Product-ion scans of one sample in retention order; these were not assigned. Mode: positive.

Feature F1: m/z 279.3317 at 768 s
masses: [261.102, 219.128, 215.086, 205.262, 205.143, 201.087, 173.180, 149.138]
heights: [4, 100, 3, 3, 33, 20, 3, 89]

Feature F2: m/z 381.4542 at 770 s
masses: [293.198, 279.162, 275.255, 261.312, 261.152, 243.194, 225.140, 215.214, 201.242, 199.234, 197.150, 187.237, 181.158, 179.171, 173.204, 169.170, 159.182, 149.150]
heights: [11, 25, 23, 10, 59, 100, 28, 67, 12, 16, 27, 18, 21, 13, 20, 13, 12, 15]

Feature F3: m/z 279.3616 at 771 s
masses: [223.128, 219.114, 205.245, 205.069, 201.087, 167.200, 149.132]
heights: [3, 73, 2, 29, 33, 7, 100]

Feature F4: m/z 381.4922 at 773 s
masses: [293.178, 279.270, 275.194, 261.163, 243.174, 233.153, 225.182, 217.268, 215.181, 203.162, 201.072, 199.181, 197.201, 187.161, 181.184, 175.111, 173.175, 163.118]
heights: [26, 12, 38, 60, 100, 9, 22, 7, 57, 8, 10, 13, 25, 14, 25, 9, 16, 8]

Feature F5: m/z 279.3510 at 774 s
masses: [261.191, 243.144, 233.055, 223.168, 219.162, 205.144, 204.811, 201.131, 166.992, 149.131]
heights: [9, 6, 2, 4, 100, 39, 2, 11, 3, 76]

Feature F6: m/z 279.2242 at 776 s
masses: [263.179, 261.104, 223.243, 219.130, 205.123, 201.228, 171.179, 167.144, 149.142]
heights: [6, 5, 3, 100, 45, 9, 4, 9, 76]

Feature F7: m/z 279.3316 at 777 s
masses: [261.148, 237.980, 233.149, 219.122, 205.142, 201.152, 173.211, 172.148, 167.054, 149.103]
heights: [7, 3, 2, 100, 22, 26, 4, 5, 3, 68]

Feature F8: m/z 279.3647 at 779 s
masses: [243.129, 242.243, 237.242, 219.119, 215.117, 205.132, 201.130, 199.117, 149.111]
heights: [6, 3, 2, 100, 3, 17, 13, 2, 63]

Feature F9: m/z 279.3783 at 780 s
masses: [243.148, 233.117, 223.083, 220.179, 219.147, 205.164, 201.120, 189.117, 167.203, 159.117, 149.134, 127.148, 119.148]
heights: [6, 6, 10, 3, 95, 31, 42, 5, 3, 2, 100, 4, 2]

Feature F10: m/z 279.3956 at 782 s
masses: [261.180, 251.223, 223.208, 219.132, 205.132, 201.141, 187.210, 167.086, 149.122]
heights: [6, 3, 2, 100, 25, 13, 2, 2, 55]

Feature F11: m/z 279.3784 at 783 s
masses: [261.180, 219.132, 205.162, 201.143, 149.096]
heights: [3, 99, 45, 26, 100]

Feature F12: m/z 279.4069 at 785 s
masses: [243.210, 233.211, 223.193, 219.130, 217.090, 205.097, 202.211, 201.117, 195.179, 190.898, 149.134]
heights: [6, 3, 8, 100, 6, 40, 4, 6, 2, 3, 77]

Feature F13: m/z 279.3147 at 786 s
masses: [261.242, 223.190, 219.135, 205.193, 205.063, 201.043, 191.128, 172.995, 149.130, 111.148]
heights: [10, 8, 74, 4, 38, 8, 3, 3, 100, 3]

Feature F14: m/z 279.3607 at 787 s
masses: [261.180, 243.209, 219.097, 205.109, 201.133, 174.148, 173.180, 149.112, 143.178, 141.086]
heights: [3, 3, 100, 30, 8, 2, 8, 57, 6, 3]

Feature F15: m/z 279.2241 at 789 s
masses: [261.187, 256.274, 243.055, 223.117, 219.148, 215.117, 205.098, 204.176, 201.122, 191.172, 149.134]
heights: [6, 4, 3, 4, 94, 5, 40, 2, 27, 3, 100]

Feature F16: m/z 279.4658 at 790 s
masses: [261.177, 243.242, 219.140, 205.149, 204.793, 204.148, 201.114, 191.117, 149.120]
heights: [2, 2, 100, 26, 5, 3, 16, 4, 64]

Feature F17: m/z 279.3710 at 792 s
masses: [261.123, 219.132, 217.242, 205.226, 205.068, 201.103, 191.172, 149.140, 137.148]
heights: [4, 100, 3, 6, 23, 13, 3, 90, 2]

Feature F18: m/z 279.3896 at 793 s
masses: [261.180, 223.138, 219.130, 205.120, 201.112, 195.117, 191.110, 149.112]
heights: [3, 5, 100, 32, 9, 7, 5, 87]

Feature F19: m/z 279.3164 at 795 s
masses: [243.255, 223.148, 219.112, 205.098, 202.148, 201.150, 191.210, 149.090]
heights: [3, 4, 100, 41, 2, 12, 3, 98]

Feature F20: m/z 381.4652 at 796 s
masses: [363.298, 293.227, 279.180, 275.188, 261.191, 247.226, 243.166, 233.199, 225.166, 217.162, 215.165, 201.155, 199.160, 197.172, 187.234, 181.167, 173.186, 163.123]
heights: [9, 18, 16, 29, 72, 13, 100, 11, 48, 12, 62, 23, 24, 46, 19, 37, 17, 12]

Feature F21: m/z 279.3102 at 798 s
masses: [260.273, 243.117, 237.896, 223.180, 221.086, 219.124, 205.133, 204.876, 201.073, 187.242, 149.139]
heights: [3, 6, 4, 3, 3, 100, 47, 26, 17, 3, 100]

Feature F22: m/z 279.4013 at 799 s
masses: [261.242, 243.273, 221.055, 219.112, 217.179, 205.134, 201.107, 149.144, 125.086]
heights: [3, 2, 6, 100, 3, 50, 11, 76, 3]

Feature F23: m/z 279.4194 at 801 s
masses: [223.043, 219.137, 205.085, 201.134, 187.242, 149.137]
heights: [3, 100, 17, 6, 3, 63]

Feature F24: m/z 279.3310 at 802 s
masses: [261.048, 260.304, 243.305, 219.135, 205.164, 201.147, 191.212, 149.139]
heights: [4, 3, 2, 78, 51, 14, 3, 100]

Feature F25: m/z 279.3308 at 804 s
masses: [233.100, 223.144, 219.105, 205.139, 201.090, 200.148, 152.996, 149.137]
heights: [3, 3, 100, 33, 18, 3, 4, 88]

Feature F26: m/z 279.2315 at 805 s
masses: [260.773, 225.211, 219.110, 205.125, 201.079, 191.144, 173.207, 163.086, 149.091]
heights: [3, 2, 99, 56, 12, 5, 2, 4, 100]

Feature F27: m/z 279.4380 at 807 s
masses: [261.165, 219.128, 205.162, 201.142, 149.112]
heights: [10, 100, 13, 23, 64]

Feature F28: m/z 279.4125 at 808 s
masses: [261.273, 223.159, 219.119, 205.136, 201.156, 167.211, 161.179, 150.057, 149.106]
heights: [4, 11, 58, 56, 9, 5, 3, 4, 100]

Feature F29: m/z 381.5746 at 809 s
masses: [293.123, 279.191, 275.188, 261.165, 247.160, 243.144, 233.135, 225.169, 217.178, 215.216, 201.116, 199.187, 197.173, 189.139, 187.120, 181.161, 171.115, 163.210]
heights: [11, 10, 18, 77, 12, 100, 13, 38, 17, 57, 20, 8, 39, 11, 14, 27, 10, 14]

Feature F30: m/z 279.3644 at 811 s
masses: [264.242, 247.242, 223.249, 219.111, 205.124, 203.869, 201.090, 171.211, 149.129]
heights: [2, 3, 6, 100, 31, 6, 14, 2, 54]

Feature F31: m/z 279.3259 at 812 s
masses: [250.898, 243.124, 235.087, 223.138, 219.134, 205.155, 204.879, 201.097, 167.133, 149.121]
heights: [7, 2, 3, 19, 100, 44, 9, 11, 4, 57]

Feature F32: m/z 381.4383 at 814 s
masses: [293.162, 275.201, 261.190, 243.190, 225.165, 221.074, 215.162, 201.110, 199.228, 197.173, 187.141, 181.218, 179.158, 173.210, 169.170, 163.148, 161.150, 145.164]
heights: [13, 27, 71, 100, 36, 13, 48, 22, 21, 31, 21, 18, 11, 10, 15, 10, 13, 12]

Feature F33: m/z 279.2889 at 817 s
masses: [243.215, 221.148, 219.093, 205.157, 201.116, 191.117, 167.099, 149.123]
heights: [4, 4, 100, 27, 15, 5, 3, 68]

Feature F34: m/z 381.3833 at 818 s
masses: [293.177, 275.165, 261.215, 247.211, 243.147, 233.166, 225.166, 215.202, 201.141, 199.155, 197.151, 187.207, 181.162, 179.176, 173.178, 169.213, 163.192, 161.162]
heights: [13, 35, 73, 15, 100, 12, 37, 71, 16, 14, 39, 12, 34, 7, 9, 15, 9, 13]

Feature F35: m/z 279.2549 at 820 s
masses: [261.204, 237.086, 223.137, 219.140, 205.125, 201.063, 187.133, 149.110]
heights: [6, 2, 4, 73, 37, 12, 4, 100]

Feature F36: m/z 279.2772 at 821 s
masses: [263.211, 261.117, 258.242, 256.117, 243.294, 223.188, 219.146, 215.086, 205.137, 204.772, 203.148, 201.125, 191.070, 183.211, 149.110]
heights: [3, 3, 3, 6, 7, 7, 82, 2, 53, 11, 6, 17, 8, 3, 100]

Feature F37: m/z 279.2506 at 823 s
masses: [261.310, 233.183, 222.260, 219.117, 215.204, 205.089, 201.166, 191.181, 167.148, 149.160]
heights: [4, 3, 4, 100, 6, 26, 16, 3, 2, 69]

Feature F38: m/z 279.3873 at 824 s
masses: [261.124, 219.111, 205.157, 201.079, 197.117, 149.124]
heights: [5, 90, 50, 20, 3, 100]

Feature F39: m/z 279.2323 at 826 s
masses: [254.961, 219.160, 205.123, 201.125, 149.131]
heights: [4, 53, 35, 12, 100]

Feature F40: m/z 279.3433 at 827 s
masses: [261.207, 223.203, 219.129, 205.101, 201.188, 201.102, 190.086, 181.211, 175.179, 167.075, 149.144]
heights: [2, 5, 95, 37, 2, 13, 7, 8, 2, 2, 100]

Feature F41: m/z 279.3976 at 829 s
masses: [261.187, 236.961, 233.117, 219.134, 205.058, 201.155, 149.137]
heights: [5, 5, 4, 92, 38, 5, 100]

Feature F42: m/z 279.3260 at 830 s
masses: [235.210, 234.273, 223.209, 219.124, 205.109, 201.152, 149.124, 121.148]
heights: [5, 3, 3, 81, 40, 19, 100, 3]

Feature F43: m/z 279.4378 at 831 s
masses: [256.023, 243.179, 219.097, 205.130, 201.227, 199.117, 149.140, 129.086]
heights: [3, 9, 100, 33, 10, 2, 74, 3]

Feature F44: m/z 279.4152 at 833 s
masses: [243.086, 233.157, 223.211, 219.139, 205.101, 201.161, 191.123, 149.132, 109.148]
heights: [3, 4, 2, 100, 38, 15, 4, 73, 3]

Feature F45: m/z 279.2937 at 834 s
masses: [223.242, 219.123, 205.153, 201.115, 149.130]
heights: [3, 100, 43, 19, 92]

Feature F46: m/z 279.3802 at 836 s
masses: [261.241, 219.110, 205.132, 201.220, 149.091]
heights: [5, 100, 23, 11, 31]

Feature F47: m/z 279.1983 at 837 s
masses: [261.273, 237.085, 219.110, 215.117, 205.124, 201.100, 187.211, 149.143]
heights: [8, 2, 88, 4, 47, 8, 2, 100]

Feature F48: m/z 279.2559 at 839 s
masses: [223.117, 219.121, 215.163, 209.242, 205.198, 201.112, 191.179, 149.099, 121.055]
heights: [2, 100, 5, 3, 17, 4, 6, 73, 4]

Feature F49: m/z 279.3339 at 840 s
masses: [261.086, 219.121, 205.128, 201.117, 167.055, 149.136, 145.180]
heights: [4, 100, 34, 19, 2, 66, 3]

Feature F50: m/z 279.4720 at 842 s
masses: [223.242, 219.130, 205.091, 201.079, 177.180, 149.136]
heights: [2, 100, 23, 10, 3, 56]

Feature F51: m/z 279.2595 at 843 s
masses: [260.242, 243.180, 237.961, 223.182, 219.139, 205.133, 201.132, 199.148, 182.992, 166.179, 149.113]
heights: [3, 7, 4, 14, 100, 60, 11, 3, 2, 4, 78]

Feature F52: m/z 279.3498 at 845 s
masses: [247.148, 233.233, 223.092, 219.116, 205.147, 201.081, 149.147]
heights: [5, 6, 3, 86, 41, 10, 100]

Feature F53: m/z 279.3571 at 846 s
masses: [223.196, 219.151, 205.178, 201.144, 149.099]
heights: [3, 100, 43, 16, 53]

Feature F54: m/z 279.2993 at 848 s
masses: [261.868, 242.117, 219.118, 217.273, 205.143, 201.080, 187.229, 183.148, 167.148, 149.135]
heights: [3, 4, 94, 2, 46, 11, 3, 3, 3, 100]

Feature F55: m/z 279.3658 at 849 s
masses: [261.148, 251.149, 243.256, 223.137, 219.182, 205.122, 201.106, 173.108, 167.148, 155.054, 149.107, 140.961]
heights: [9, 4, 6, 8, 100, 74, 24, 4, 7, 3, 92, 9]

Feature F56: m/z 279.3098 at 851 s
masses: [261.269, 261.060, 219.200, 205.160, 204.212, 201.142, 149.144]
heights: [7, 2, 100, 63, 3, 14, 100]

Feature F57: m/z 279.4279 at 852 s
masses: [261.304, 237.898, 237.148, 233.094, 223.179, 219.151, 205.067, 201.171, 191.117, 149.151]
heights: [5, 2, 4, 7, 3, 100, 46, 17, 7, 75]

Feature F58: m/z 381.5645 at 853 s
masses: [363.225, 293.243, 279.178, 275.245, 265.117, 261.194, 247.195, 243.188, 233.180, 225.226, 215.185, 201.203, 199.200, 197.193, 181.169, 169.222, 165.156, 147.140]
heights: [15, 22, 18, 20, 9, 85, 13, 100, 12, 29, 72, 11, 10, 33, 34, 11, 10, 12]

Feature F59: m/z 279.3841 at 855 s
masses: [220.117, 219.112, 215.055, 205.160, 201.078, 191.117, 173.148, 172.086, 167.211, 149.094]
heights: [2, 100, 6, 47, 16, 4, 3, 3, 3, 91]

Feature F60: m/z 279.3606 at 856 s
masses: [276.992, 264.180, 261.244, 243.158, 233.271, 219.146, 205.093, 201.122, 167.086, 149.115]
heights: [3, 3, 11, 6, 3, 100, 50, 19, 5, 85]

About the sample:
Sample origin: Chlosyne lacinia
Method: positive mode, ion trap
Extract: methanol:water 7:3
Material: pupae
Project: C.lacinia e T. diversifolia
Repository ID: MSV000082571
